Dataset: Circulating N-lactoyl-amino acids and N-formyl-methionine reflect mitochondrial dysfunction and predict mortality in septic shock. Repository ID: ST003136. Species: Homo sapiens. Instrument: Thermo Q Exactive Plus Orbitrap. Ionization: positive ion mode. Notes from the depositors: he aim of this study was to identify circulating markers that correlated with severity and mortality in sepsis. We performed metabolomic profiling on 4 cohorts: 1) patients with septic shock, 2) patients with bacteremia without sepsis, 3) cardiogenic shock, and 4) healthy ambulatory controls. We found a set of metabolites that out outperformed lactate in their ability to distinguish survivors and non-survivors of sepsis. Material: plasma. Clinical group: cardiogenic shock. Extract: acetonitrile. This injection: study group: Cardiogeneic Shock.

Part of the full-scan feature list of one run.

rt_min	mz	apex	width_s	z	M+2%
5.17	147.076	4.2e5	18	-	-
5.17	102.045	3.9e5	7	-	-
5.17	175.071	3.8e5	6	-	-
5.17	144.066	3.8e5	8	-	-
5.17	163.060	3.5e5	8	-	-
5.17	203.061	3.3e5	20	-	-
5.17	203.114	3.2e5	7	-	-
5.17	169.080	2.9e5	6	-	-
5.17	158.045	2.6e5	5	-	-
5.17	339.038	2.2e5	10	-	-
5.17	109.029	1.8e5	12	-	-
5.17	371.125	1.7e5	7	-	-
5.17	330.092	1.7e5	7	-	-
5.17	269.075	1.6e5	5	-	-
5.17	184.072	1.6e5	6	-	-
5.17	365.105	1.6e5	9	-	-
5.17	327.069	1.5e5	11	-	-
5.17	246.145	1.3e5	6	-	-
5.17	133.032	1.3e5	9	-	-
5.17	115.049	1.3e5	9	-	-
5.17	103.050	1.3e5	14	-	-
5.17	203.069	1.1e5	13	-	-
5.17	547.103	1.1e5	8	-	-
5.17	184.133	1.1e5	5	-	-
5.17	386.146	1.1e5	8	-	-
5.17	178.071	1.0e5	8	-	-
5.17	302.072	1.0e5	7	-	-
5.17	141.041	1.0e5	6	-	-
5.17	415.133	9.5e4	12	-	-
5.17	209.092	9.4e4	9	-	-
5.17	99.044	9.0e4	13	-	-
5.17	160.025	8.6e4	8	-	-
5.17	72.044	7.5e4	12	-	-
5.17	227.103	7.3e4	14	-	-
5.17	115.087	6.9e4	12	-	-
5.17	139.988	6.3e4	10	-	-
5.17	87.055	6.1e4	16	-	-
5.19	156.077	9.8e5	16	-	-
5.19	165.055	8.1e5	12	1	-
5.19	317.056	7.2e5	12	1	-
5.19	162.076	6.8e5	10	-	-
5.19	130.050	4.4e5	18	-	-
5.19	150.058	3.8e5	10	-	-
5.19	133.059	2.8e5	8	-	-
5.19	166.087	2.8e5	19	-	-
5.19	205.097	2.5e5	15	-	-
5.19	188.071	1.8e5	15	-	-
5.19	111.020	1.7e5	8	-	-
5.19	463.158	1.7e5	5	-	-
5.19	392.167	1.6e5	8	-	-
5.19	185.103	1.6e5	6	-	-
5.19	203.102	1.5e5	10	-	-
5.19	150.086	1.4e5	6	-	-
5.19	111.056	1.4e5	19	-	-
5.19	188.092	1.3e5	15	-	-
5.19	337.142	1.3e5	16	-	-
5.19	172.072	1.3e5	9	-	-
5.19	519.101	1.2e5	9	-	-
5.19	145.061	1.2e5	12	-	-
5.19	525.121	1.1e5	10	-	-
5.19	187.079	9.2e4	12	-	-
5.19	408.179	7.6e4	12	-	-
5.19	76.039	6.9e4	23	-	-
5.19	203.148	6.5e4	9	-	-
5.19	92.037	6.0e4	14	-	-
5.19	193.099	5.4e4	7	-	-
5.19	188.176	4.5e4	14	-	-
5.21	88.039	6.8e5	6	-	-
5.21	174.113	5.2e5	7	-	-
5.21	80.948	4.4e5	10	-	-
5.21	281.164	1.8e5	5	-	-
5.21	421.151	1.6e5	5	-	-
5.21	254.089	1.2e5	6	-	-
5.21	203.020	1.1e5	10	-	-
5.21	209.039	8.9e4	9	-	-
5.21	316.083	7.5e4	17	-	-
5.23	184.095	8.0e5	5	-	-
5.23	285.116	2.0e5	6	-	-
5.23	82.945	2.0e5	9	-	-
5.23	179.049	1.1e5	5	-	-
5.23	225.085	1.1e5	7	-	-
5.23	269.136	6.4e4	7	-	-
5.23	431.165	6.0e4	9	-	-
5.23	216.098	4.7e4	11	-	-
5.25	366.116	1.2e6	4	-	-
5.25	132.077	9.9e5	6	-	-
5.25	350.154	8.5e5	6	-	-
5.25	372.136	7.6e5	4	-	-
5.25	321.082	4.2e5	5	-	-
5.25	142.086	2.9e5	7	-	-
5.25	146.092	2.4e5	7	-	-
5.25	191.103	2.3e5	7	-	-
5.25	208.089	1.5e5	9	-	-
5.25	175.119	1.4e5	17	-	-
5.25	485.220	1.3e5	5	-	-
5.25	189.123	1.3e5	6	-	-
5.25	210.073	1.3e5	10	-	-
5.25	200.997	9.3e4	19	-	-
5.25	208.118	9.1e4	6	-	-
5.25	306.030	9.1e4	8	-	-
